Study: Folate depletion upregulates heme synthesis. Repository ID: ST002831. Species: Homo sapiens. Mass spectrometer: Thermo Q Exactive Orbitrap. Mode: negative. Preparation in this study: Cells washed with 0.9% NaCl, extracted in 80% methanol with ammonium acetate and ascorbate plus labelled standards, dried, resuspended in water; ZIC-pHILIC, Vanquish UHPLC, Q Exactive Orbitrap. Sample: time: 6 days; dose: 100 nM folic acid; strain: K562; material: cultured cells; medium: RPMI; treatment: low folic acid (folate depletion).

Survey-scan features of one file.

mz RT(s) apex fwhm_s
196.025 197 6.2e5 13
135.030 197 5.5e5 13
233.030 197 5.4e5 27
183.041 197 4.9e5 21
113.024 197 4.6e5 19
124.040 197 3.5e5 19
497.057 197 3.2e5 21
115.040 197 3.1e5 17
197.020 197 2.9e5 22
257.030 197 2.8e5 27
87.045 197 2.6e5 28
111.012 197 2.4e5 9
267.051 197 2.2e5 10
111.005 197 2.1e5 13
282.062 197 2.0e5 10
231.051 197 1.9e5 14
818.558 197 1.8e5 21
848.606 197 1.7e5 41
314.088 197 1.4e5 12
246.061 197 1.4e5 4
515.067 197 1.4e5 28
296.041 197 1.3e5 26
167.035 197 1.2e5 19
233.154 197 1.2e5 6
193.062 197 1.1e5 15
337.078 197 1.1e5 17
296.077 197 1.1e5 24
129.092 197 1.0e5 17
255.034 197 9.0e4 13
301.019 197 8.6e4 6
110.977 197 8.5e4 9
223.072 197 8.1e4 11
422.093 197 7.9e4 6
352.115 197 7.6e4 6
227.056 199 4.8e5 13
277.056 199 4.5e5 14
129.056 199 4.4e5 15
100.985 199 3.8e5 175
261.025 199 3.8e5 18
187.091 199 3.2e5 15
321.063 199 2.9e5 5
324.073 199 2.7e5 17
191.056 199 1.8e5 21
83.014 199 1.6e5 9
227.031 199 1.4e5 13
183.030 199 1.3e5 30
742.541 199 1.3e5 49
425.034 199 1.3e5 7
415.052 199 1.2e5 11
373.059 199 1.1e5 6
250.035 199 1.1e5 16
248.973 199 1.0e5 11
154.999 199 1.0e5 13
256.054 199 8.8e4 9
238.127 199 8.7e4 6
137.035 199 8.2e4 15
327.015 199 8.1e4 17
345.064 202 4.4e5 13
76.970 202 4.1e5 168
187.038 202 3.4e5 11
124.004 202 1.0e5 11
231.014 202 9.8e4 28
339.200 202 8.9e4 15
168.082 202 8.5e4 19
319.067 203 2.4e5 14
513.052 203 2.2e5 18
379.106 203 8.1e4 6
107.061 204 4.8e5 15
267.062 204 3.1e5 32
124.051 204 2.1e5 11
230.030 204 2.1e5 15
283.093 204 1.6e5 15
186.995 204 1.5e5 11
113.035 204 1.5e5 19
321.083 204 1.4e5 13
203.039 204 1.2e5 11
382.045 204 1.1e5 14
339.036 204 1.1e5 17
273.072 204 1.1e5 5
265.035 204 8.8e4 19
351.036 204 8.7e4 9
231.070 204 8.2e4 13
239.019 204 8.1e4 9
375.105 204 7.6e4 9
254.030 205 7.1e5 15
90.028 206 7.8e5 11
235.046 206 6.5e5 9
307.084 206 5.7e5 12
115.004 206 5.3e5 15
383.043 206 4.8e5 14
126.020 206 4.7e5 19
72.993 206 4.6e5 13
329.041 206 4.6e5 18
206.067 206 3.2e5 24
171.139 206 3.1e5 78
73.029 206 2.5e5 15
87.009 206 2.2e5 24
306.088 206 2.0e5 10
91.029 206 1.6e5 11
339.047 206 1.5e5 13
372.057 206 1.2e5 18
310.068 206 1.1e5 18
125.024 206 1.0e5 13
327.056 206 9.0e4 15
343.067 206 8.4e4 24
301.104 206 7.5e4 10
230.067 208 7.3e5 17
241.035 208 6.9e5 16
141.030 208 3.1e5 22
173.057 208 2.1e5 17
201.051 208 2.1e5 17
320.062 208 2.0e5 21
285.042 208 1.6e5 10
170.009 208 1.6e5 24
269.030 208 1.6e5 18
147.030 208 1.5e5 22
417.085 208 1.3e5 13
145.050 208 1.1e5 19
122.048 208 9.7e4 9
388.052 208 7.9e4 17
274.057 210 7.0e5 29
373.041 210 5.7e5 16
399.057 210 5.6e5 16
182.046 210 5.3e5 22
110.025 210 3.9e5 15
300.072 210 2.8e5 27
146.046 210 2.5e5 15
93.046 210 2.5e5 13
136.004 210 2.3e5 13
173.009 210 2.2e5 22
98.025 210 2.2e5 37
169.025 210 1.9e5 13
251.067 210 1.5e5 12
105.046 210 1.4e5 13
169.062 210 1.4e5 19
341.116 210 1.2e5 6
234.002 210 1.1e5 13
416.084 210 1.1e5 20
818.559 210 1.0e5 22
253.019 210 9.0e4 17
264.160 210 8.8e4 6
345.083 210 8.8e4 17
323.041 210 8.8e4 18
385.041 211 4.5e5 4
271.046 211 4.0e5 15
325.056 211 1.8e5 18
308.041 211 1.1e5 17
380.080 211 8.5e4 13
203.020 212 8.0e5 19
199.025 212 5.8e5 15
237.040 212 2.7e5 16
175.044 212 1.5e5 30
255.089 212 1.4e5 4
279.051 212 1.4e5 17
236.020 212 1.3e5 12
166.014 212 1.3e5 32
201.976 212 1.2e5 11
354.047 212 1.1e5 7
182.010 212 1.1e5 11
138.056 212 8.7e4 11
262.056 212 8.2e4 15
357.094 212 8.2e4 17
258.025 212 7.6e4 15
379.106 212 7.5e4 6
205.035 214 8.3e5 17
212.056 214 7.5e5 22
285.073 214 7.5e5 16
408.095 214 5.9e5 12
191.082 214 1.9e5 15
350.088 214 1.7e5 16
287.088 214 1.6e5 19
407.099 214 1.3e5 12
150.020 214 1.3e5 11
129.092 214 1.2e5 50
292.039 214 1.2e5 14
239.140 214 1.2e5 18
291.072 214 1.0e5 14
211.072 214 8.8e4 13
388.089 214 8.5e4 15
311.088 214 8.4e4 14
346.050 214 7.8e4 13
334.078 216 8.0e5 15
351.057 217 3.0e5 18
242.030 217 2.9e5 21
249.025 217 2.7e5 14
321.046 217 2.2e5 27
335.026 217 2.0e5 23
150.056 217 1.7e5 11
314.015 217 1.5e5 21
220.179 217 1.3e5 24
155.035 217 1.2e5 32
347.062 217 1.2e5 27
315.083 217 1.0e5 23
142.998 217 8.4e4 22
319.031 217 8.0e4 15
299.088 218 2.6e5 17
345.046 219 6.3e5 16
305.051 219 6.2e5 18
367.052 219 4.9e5 17
355.031 219 3.7e5 13
313.067 219 3.4e5 18
195.030 219 3.3e5 22
392.083 219 2.8e5 15
84.009 219 2.7e5 19
177.022 219 2.6e5 15
241.046 219 2.6e5 20
307.067 219 2.5e5 42
361.041 219 1.8e5 20
199.170 219 1.7e5 71
208.025 219 1.6e5 30
301.056 219 1.3e5 18
458.094 219 1.3e5 16
276.072 219 1.2e5 18
196.998 219 1.1e5 26
331.078 219 1.1e5 21
260.077 219 1.0e5 12
214.044 219 9.6e4 17
212.028 219 9.6e4 9
290.088 219 7.8e4 9
154.998 219 7.7e4 13
184.999 221 7.9e5 22
209.057 221 4.8e5 22
203.056 221 2.1e5 15
341.051 221 1.5e5 17
203.002 221 1.5e5 13
178.026 221 1.4e5 15
154.051 221 1.2e5 50
229.083 221 8.3e4 19
351.093 221 7.9e4 30
297.025 221 7.8e4 19
236.105 221 7.7e4 54
226.047 223 2.6e5 22
166.051 223 2.5e5 17
153.019 223 2.3e5 17
253.083 223 2.3e5 16
229.054 223 1.2e5 20
254.078 223 1.1e5 25
239.067 223 9.6e4 18
393.007 225 5.2e5 12
184.062 225 4.1e5 17
284.041 225 4.0e5 32
184.943 225 3.9e5 11
289.101 225 3.3e5 28
172.958 225 2.3e5 13
154.062 225 1.8e5 19
289.020 225 1.7e5 18
127.040 225 1.4e5 17
178.014 225 1.4e5 24
207.041 225 1.3e5 13
343.031 225 1.0e5 48
370.078 225 9.9e4 6
383.072 225 8.5e4 19
135.945 225 8.0e4 41
264.160 225 7.6e4 9
137.036 227 4.2e5 17
125.991 227 3.3e5 17
371.026 227 1.8e5 16
98.001 227 1.6e5 30
141.991 227 1.2e5 17
193.062 227 1.1e5 24
373.078 227 1.1e5 26
169.098 227 1.0e5 26
141.067 227 8.7e4 11
255.014 227 8.6e4 11
235.046 227 8.2e4 15
213.088 227 8.1e4 13
278.034 227 7.8e4 22
185.077 230 3.4e5 19
185.023 230 3.3e5 15
96.993 230 2.9e5 22
185.037 230 2.1e5 9
382.070 230 1.7e5 21
205.160 230 1.6e5 60
428.045 230 1.4e5 15
80.998 230 1.1e5 9
394.011 230 1.1e5 11
342.096 230 9.4e4 5
290.041 230 8.1e4 9
289.056 232 2.7e5 35
125.996 232 2.3e5 19
184.989 232 2.1e5 9
185.028 232 2.0e5 11
421.110 232 1.8e5 42
96.977 232 1.7e5 71
211.036 232 1.4e5 24
172.061 232 1.1e5 11
123.020 232 1.0e5 28
346.041 232 9.3e4 26
367.031 232 9.0e4 16
227.056 232 8.7e4 6
333.092 232 8.4e4 19
188.020 234 4.3e5 24
152.035 234 2.4e5 35
243.062 234 2.4e5 29
184.940 234 2.0e5 13
184.993 234 1.9e5 9
429.067 234 1.1e5 30
165.041 234 9.9e4 11
176.028 234 8.3e4 30
124.004 236 2.2e5 22
289.039 236 2.2e5 19
129.030 236 1.4e5 24
376.089 236 1.4e5 28
93.034 236 1.1e5 17
402.068 236 1.1e5 36
395.073 236 8.7e4 19
463.082 236 8.5e4 17
200.056 238 2.6e5 28
257.077 238 1.4e5 27
116.035 238 1.1e5 28
473.068 238 1.1e5 13
399.068 238 1.1e5 24
197.009 238 9.6e4 17
267.014 238 7.7e4 17
527.067 238 7.6e4 39
99.009 240 8.4e5 22
282.025 240 3.1e5 19
115.003 240 3.1e5 24
314.052 240 2.4e5 23
210.002 240 2.3e5 24
127.008 240 1.3e5 11
181.062 240 1.1e5 48
125.024 240 1.0e5 24
83.014 240 9.1e4 22
364.088 240 8.4e4 38
169.098 240 8.2e4 19
349.060 240 7.5e4 19
143.035 242 8.4e5 24
287.052 242 4.1e5 17
133.050 242 3.3e5 24
261.061 242 3.3e5 34
429.079 242 2.5e5 21
263.040 242 2.1e5 16
333.046 242 1.5e5 21
103.040 242 1.4e5 19
468.099 242 1.2e5 9
287.004 242 1.1e5 15
139.999 242 1.0e5 19
154.087 242 9.7e4 54
265.056 242 9.6e4 21
232.082 242 9.0e4 10
171.103 242 8.5e4 11
420.078 245 2.4e5 22
177.040 245 2.3e5 22
113.036 245 1.6e5 22
240.012 245 1.3e5 16
100.004 245 1.2e5 41
111.020 245 7.5e4 11
232.925 246 2.0e5 7
290.088 246 1.0e5 25
110.036 247 6.6e5 13
348.057 247 4.9e5 27
155.082 247 4.0e5 17
164.035 247 9.6e4 28
219.051 247 9.5e4 24
331.031 248 2.9e5 24
231.051 249 7.5e5 27
330.047 249 4.7e5 40
213.051 249 3.8e5 35
298.057 249 3.7e5 26
172.958 249 3.7e5 13
318.083 249 3.6e5 84
272.041 249 3.0e5 44
155.046 249 2.7e5 35
368.110 249 2.4e5 21
241.035 249 2.0e5 21
216.023 249 1.5e5 22
297.025 249 1.4e5 7
136.004 249 1.1e5 22
196.998 249 1.0e5 30
200.039 249 1.0e5 19
135.971 249 7.6e4 24
159.041 251 2.7e5 15
251.077 251 1.6e5 29
367.105 252 8.5e4 8
322.104 252 8.5e4 20
180.030 253 5.9e5 26
219.014 255 3.2e5 22
75.006 255 3.2e5 9
134.061 255 2.2e5 28
321.063 255 1.9e5 10
139.015 255 1.6e5 19
197.057 255 1.4e5 114
232.054 255 8.2e4 23
249.051 255 7.6e4 24
166.014 258 1.1e5 24
359.073 258 9.5e4 18
195.041 258 8.6e4 24
224.044 258 7.9e4 14
103.007 260 1.6e5 15
353.099 260 1.3e5 37
75.001 260 8.9e4 9
136.040 260 8.6e4 30
243.051 260 7.8e4 35
433.062 260 7.5e4 22
77.013 262 5.5e5 19
351.057 262 2.1e5 30
276.072 262 1.7e5 31
862.586 262 1.4e5 15
189.034 262 1.4e5 19
